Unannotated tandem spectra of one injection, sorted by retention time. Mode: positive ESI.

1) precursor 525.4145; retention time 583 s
peaks = [(525.412, 100), (523.377, 11), (319.002, 6), (451.339, 6), (514.788, 6), (485.357, 6), (184.892, 5), (477.976, 5), (333.836, 5), (452.117, 5), (522.861, 5), (288.146, 5), (519.385, 5), (299.346, 5), (523.439, 5), (298.335, 4), (135.005, 4), (522.524, 4), (182.806, 4), (255.937, 4), (382.191, 4), (523.279, 4), (391.195, 4), (417.353, 4), (381.316, 4), (452.316, 4), (511.794, 4), (523.867, 4)]

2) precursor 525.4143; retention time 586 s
peaks = [(525.410, 100), (522.591, 19), (523.592, 17), (323.199, 15), (488.827, 14), (230.786, 13), (298.352, 12), (184.041, 12), (390.118, 12), (393.876, 11), (279.902, 10), (522.397, 10), (522.260, 10), (270.978, 10), (523.871, 10), (523.234, 9), (383.164, 9), (320.860, 8), (522.429, 8), (477.067, 8), (519.118, 8), (255.969, 8), (489.822, 8), (324.944, 8), (487.925, 8), (278.130, 7), (505.421, 7), (451.381, 7)]

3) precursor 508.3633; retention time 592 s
peaks = [(508.365, 100), (506.491, 21), (439.149, 14), (452.884, 13), (135.004, 12), (381.323, 11), (141.847, 11), (504.326, 11), (506.276, 11), (315.006, 10), (437.853, 10), (108.081, 10), (505.247, 10), (270.984, 10), (359.065, 9), (380.955, 9), (315.281, 9), (447.244, 9), (503.450, 9), (437.246, 9), (469.271, 9), (301.184, 8), (312.982, 8), (392.689, 8), (226.948, 8), (374.334, 8), (452.253, 8), (81.897, 8)]

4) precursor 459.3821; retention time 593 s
peaks = [(459.386, 100), (457.323, 92), (135.008, 67), (457.352, 49), (393.201, 46), (370.927, 43), (456.278, 42), (204.957, 40), (270.995, 40), (395.142, 37), (372.170, 32), (419.890, 30), (333.204, 29), (457.265, 18), (319.995, 7)]

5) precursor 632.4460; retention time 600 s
peaks = [(632.447, 100), (226.957, 25), (498.895, 23), (495.838, 23), (316.328, 20), (247.009, 19), (303.166, 19), (362.879, 19), (569.303, 16), (564.489, 16), (569.465, 16), (628.956, 16), (362.937, 15), (421.918, 14), (357.147, 13), (447.925, 13), (628.991, 12), (358.295, 12), (563.823, 12), (626.304, 12), (472.972, 11), (546.479, 11), (448.814, 9), (615.854, 9)]

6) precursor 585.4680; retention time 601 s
peaks = [(585.469, 100), (583.666, 16), (582.401, 12), (583.470, 9), (465.798, 9), (210.106, 8), (582.931, 8), (403.220, 8), (582.169, 7), (582.561, 7), (123.097, 7), (529.759, 7), (567.562, 7), (348.260, 6), (562.279, 6), (173.073, 6), (261.146, 6), (332.848, 6), (577.457, 6), (285.264, 5), (386.376, 5), (441.366, 5), (215.044, 5), (583.253, 5)]

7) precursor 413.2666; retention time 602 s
peaks = [(413.268, 100), (411.343, 56), (371.172, 8), (171.136, 7), (301.132, 7), (301.161, 7), (397.417, 7), (375.335, 7), (309.050, 6), (394.267, 6), (182.787, 6), (267.263, 6), (410.478, 6), (318.654, 6), (330.995, 6), (329.249, 6), (123.081, 6), (411.276, 6), (394.671, 5), (232.043, 5), (411.478, 5), (373.203, 5), (409.354, 5), (243.895, 4), (352.391, 4), (365.823, 3), (394.837, 3), (394.935, 3)]

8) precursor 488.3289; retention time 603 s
peaks = [(486.341, 100), (201.149, 27), (455.823, 25), (485.362, 25), (447.323, 20), (485.350, 20), (381.293, 19), (319.141, 16), (485.304, 16), (285.238, 14), (485.230, 14), (129.993, 13), (392.223, 12), (486.396, 12), (282.953, 12), (265.957, 11), (400.241, 11), (447.361, 10), (427.179, 9), (352.910, 8)]

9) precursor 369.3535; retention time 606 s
peaks = [(369.349, 100), (229.202, 53), (93.076, 43), (189.169, 40), (147.118, 40), (163.153, 32), (287.275, 32), (301.298, 32), (320.864, 32), (327.330, 32), (337.723, 32), (367.206, 31), (223.260, 30), (246.225, 26), (260.237, 26), (329.231, 26), (165.159, 25), (231.210, 24), (329.256, 18), (290.084, 12), (243.230, 10)]

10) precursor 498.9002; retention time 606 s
peaks = [(226.953, 100), (158.963, 80), (362.921, 54), (497.342, 48), (294.939, 46), (430.917, 45), (478.019, 41), (496.299, 35), (135.003, 30), (269.196, 30), (458.941, 27), (227.962, 26), (497.031, 26), (433.367, 25), (464.841, 25), (142.079, 25), (199.203, 24), (337.822, 24), (455.126, 24), (496.366, 24), (497.392, 24), (362.963, 24), (228.948, 23), (496.543, 23), (496.255, 22), (217.115, 22), (226.753, 22), (464.240, 22)]

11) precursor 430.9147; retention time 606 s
peaks = [(226.953, 100), (285.174, 21), (410.869, 20), (428.220, 18), (270.978, 17), (309.285, 16), (428.781, 16), (189.880, 15), (429.294, 14), (154.874, 12), (227.962, 12), (229.078, 12), (428.307, 12), (158.964, 11), (428.366, 11), (176.977, 9), (294.931, 9), (365.207, 9), (315.797, 5), (383.109, 5), (315.376, 4)]

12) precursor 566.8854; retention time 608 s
peaks = [(362.925, 100), (226.950, 48), (294.931, 21), (498.892, 18), (564.410, 18), (251.976, 18), (430.915, 17), (421.318, 16), (527.952, 15), (397.284, 15), (159.805, 15), (169.052, 15), (266.775, 14), (158.960, 13), (564.485, 13), (338.957, 12), (564.493, 12), (133.102, 11), (448.911, 11), (560.356, 11), (565.341, 11), (565.308, 10), (320.871, 10), (535.404, 10), (437.175, 9), (281.980, 8), (500.151, 5), (533.802, 5)]

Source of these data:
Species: Homo sapiens
MS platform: maXis
Clinical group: healthy
Material: skin swab
Method: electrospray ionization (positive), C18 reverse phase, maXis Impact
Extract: ethanol-water (1:1)
Study: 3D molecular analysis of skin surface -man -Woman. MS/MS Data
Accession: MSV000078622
